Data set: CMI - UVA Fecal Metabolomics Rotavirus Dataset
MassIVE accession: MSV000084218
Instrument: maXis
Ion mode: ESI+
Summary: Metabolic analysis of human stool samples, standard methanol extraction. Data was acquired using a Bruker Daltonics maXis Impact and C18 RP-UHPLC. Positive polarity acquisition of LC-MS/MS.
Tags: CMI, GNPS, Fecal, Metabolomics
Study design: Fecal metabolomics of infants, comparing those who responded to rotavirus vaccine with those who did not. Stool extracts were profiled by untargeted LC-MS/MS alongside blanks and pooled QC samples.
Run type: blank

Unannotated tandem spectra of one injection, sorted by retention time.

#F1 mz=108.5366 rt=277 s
77.9975	78
81.0342	24
81.0594	26
86.0063	26
87.0038	79
88.0014	31
88.0220	31
89.0018	26
94.0273	28
95.0107	23
96.0093	100
97.0100	24
104.0368	24
105.0407	35

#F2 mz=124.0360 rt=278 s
76.9313	59
83.0608	63
84.9619	100
88.0253	88
101.9622	51
106.0651	95
109.0315	90
113.9655	98
114.9056	54

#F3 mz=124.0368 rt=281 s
79.0539	7
80.0525	9
84.9591	11
88.0233	10
95.0511	8
102.0234	11
102.9704	7
105.9295	7
106.0755	7
122.0255	8
124.0403	100

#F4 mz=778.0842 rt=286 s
183.9604	18
225.9296	23
246.9188	16
272.8672	13
297.9387	13
317.9325	24
343.0414	13
562.0064	13
579.9932	14
693.9916	100
694.9880	29
695.9992	16
736.0461	41
737.0410	25

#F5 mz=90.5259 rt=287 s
79.0178	6
88.0239	100
89.0203	5

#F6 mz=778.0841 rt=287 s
120.9846	19
164.9639	29
175.0075	18
205.0956	17
298.8364	20
305.1553	17
346.8527	17
347.9944	24
427.0102	21
429.9596	21
561.9641	18
693.9868	100
695.0013	21
736.0494	52

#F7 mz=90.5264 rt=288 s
79.0164	19
83.9986	10
85.0208	10
88.0233	100

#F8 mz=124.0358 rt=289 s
79.0537	100
83.0571	21
84.9597	52
86.9719	28
92.0304	34
95.0510	72
102.9680	72
112.1003	49
112.9539	39
116.9469	57

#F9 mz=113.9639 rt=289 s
78.0512	22
86.9748	11
88.0024	21
90.0018	15
90.0195	16
90.9482	46
90.9989	16
97.0297	39
97.0627	22
99.0082	43
101.9819	11
108.1157	9
109.0088	21
113.9635	100

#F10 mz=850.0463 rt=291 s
227.9303	6
245.9406	3
246.9191	5
247.9312	3
254.9749	3
297.9304	3
359.9503	2
655.9856	3
675.9846	11
693.9999	3
807.8563	2
808.0021	100
809.0015	16
850.0507	4

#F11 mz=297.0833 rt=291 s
86.0684	55
101.0569	80
117.0154	54
123.0768	54
124.0485	57
185.9709	55
209.0116	68
227.0391	84
228.0487	61
235.0793	54
265.0300	100
279.2416	81
281.0484	68
283.0421	62

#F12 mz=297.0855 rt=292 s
95.0821	36
139.0777	27
163.0123	28
174.9572	55
182.9600	30
200.0222	29
205.0136	53
209.0114	41
224.0246	27
247.0861	33
257.0056	28
266.9976	31
272.0332	35
279.2320	100

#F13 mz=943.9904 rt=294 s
116.9990	15
120.0808	18
141.9161	21
168.9973	15
180.0670	19
351.2231	16
378.9218	15
392.7890	15
435.2592	17
531.1055	17
788.5930	15
861.0696	17
930.6912	19
943.9901	100

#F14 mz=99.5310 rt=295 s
77.9994	46
78.9992	19
79.0181	48
81.9357	18
82.0669	21
85.0229	24
87.0029	49
88.0051	54
88.0229	77
90.9427	19
96.0107	85
97.0100	100
97.0310	38
98.0070	49

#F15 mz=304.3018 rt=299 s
91.0522	32
113.9649	12
142.9395	11
151.9837	12
165.0117	18
192.8504	12
214.2503	12
216.8863	12
223.0464	11
243.0743	13
274.9757	12
280.8138	14
302.3060	11
304.3053	100

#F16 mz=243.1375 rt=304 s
80.9491	9
85.0992	12
116.9712	11
123.0838	13
128.9859	15
142.9870	10
155.0194	9
178.0116	13
181.1102	11
201.2116	11
219.1359	12
222.1386	12
234.0289	12
243.1379	100

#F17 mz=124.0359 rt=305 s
79.0535	67
80.0493	98
84.9585	53
85.0065	98
95.0479	73
99.0266	96
101.9502	73
106.0307	78
112.0321	100
120.9624	84

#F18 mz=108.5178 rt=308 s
87.0035	59
87.0973	11
88.0234	7
90.9030	17
95.0114	22
96.0088	100
98.0070	25
105.0169	21
107.0085	4

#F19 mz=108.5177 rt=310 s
77.0016	13
78.0016	21
82.9986	14
86.0077	11
87.0045	67
88.0211	14
90.9034	13
96.0097	100
96.0447	7
97.0092	21
98.0128	14
104.0140	12
104.0370	9
106.0338	13

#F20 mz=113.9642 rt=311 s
85.0843	7
87.0927	7
89.9998	13
90.9522	10
97.0309	11
99.0092	23
106.0176	8
107.0124	10
108.0132	24
108.9530	7
111.0205	13
113.9654	100

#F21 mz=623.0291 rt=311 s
185.9497	28
229.9276	28
245.9355	50
247.9351	29
248.9144	41
269.9414	38
287.9482	46
290.9430	32
393.9838	36
415.9725	56
475.9943	35
477.9922	40
540.0095	33
623.0333	100

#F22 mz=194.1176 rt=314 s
95.0470	8
106.1465	11
110.9754	10
122.1138	10
135.0432	55
136.0747	8
136.1016	9
146.9952	7
149.9627	19
170.9886	14
176.9739	15
178.0212	13
179.0021	14
194.1198	100

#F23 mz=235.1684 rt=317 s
124.0883	6
125.0296	5
126.0490	8
128.9781	6
159.0152	12
176.9701	5
179.1085	9
193.9387	6
209.9437	8
216.1419	8
217.1187	11
224.0530	7
232.9843	8
235.1684	100

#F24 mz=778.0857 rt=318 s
150.0759	16
301.8500	15
325.0377	15
344.1685	20
355.9556	14
439.9930	14
458.2179	15
541.9620	18
655.8422	15
693.9033	15
693.9860	100
694.0466	14
736.0646	32
764.1351	16

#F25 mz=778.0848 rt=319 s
181.0898	16
185.9452	12
228.9073	15
234.9986	11
243.9410	13
296.9760	12
310.8923	16
354.7013	12
469.9559	11
693.9893	100
695.0041	40
723.1613	12
736.0519	12
738.0547	14

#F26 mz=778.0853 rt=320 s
243.9458	17
246.0096	15
246.9212	29
254.0360	15
286.8176	13
389.6884	14
486.9772	15
513.5838	14
581.9688	14
693.9993	100
694.9996	30
736.0338	54
738.0381	19
774.4451	14

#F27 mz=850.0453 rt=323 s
175.9915	7
228.9116	4
245.9435	11
246.9193	10
247.9180	4
248.9120	5
299.9213	4
302.0176	5
655.9705	4
675.9774	8
694.0054	5
807.9981	100
809.0035	23
850.0503	13

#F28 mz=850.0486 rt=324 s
161.0326	3
227.9257	4
245.9377	3
248.9133	5
299.9327	4
319.9315	3
523.9653	4
543.9634	5
655.9553	4
675.9799	10
693.9911	3
808.0002	100
809.0136	11
810.0458	4

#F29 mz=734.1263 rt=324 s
86.0961	43
87.1031	19
129.1041	32
131.0736	18
165.0671	29
169.1386	19
176.0370	24
197.1709	48
213.0676	25
247.0742	34
300.8822	20
305.2110	19
383.2703	24
734.1249	100

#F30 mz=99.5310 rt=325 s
77.9980	14
79.0190	34
81.0691	17
82.0629	11
83.9851	13
87.0039	47
88.0047	55
88.0247	25
89.0015	44
92.9485	14
95.9819	14
96.0103	81
97.0100	100
97.0282	33
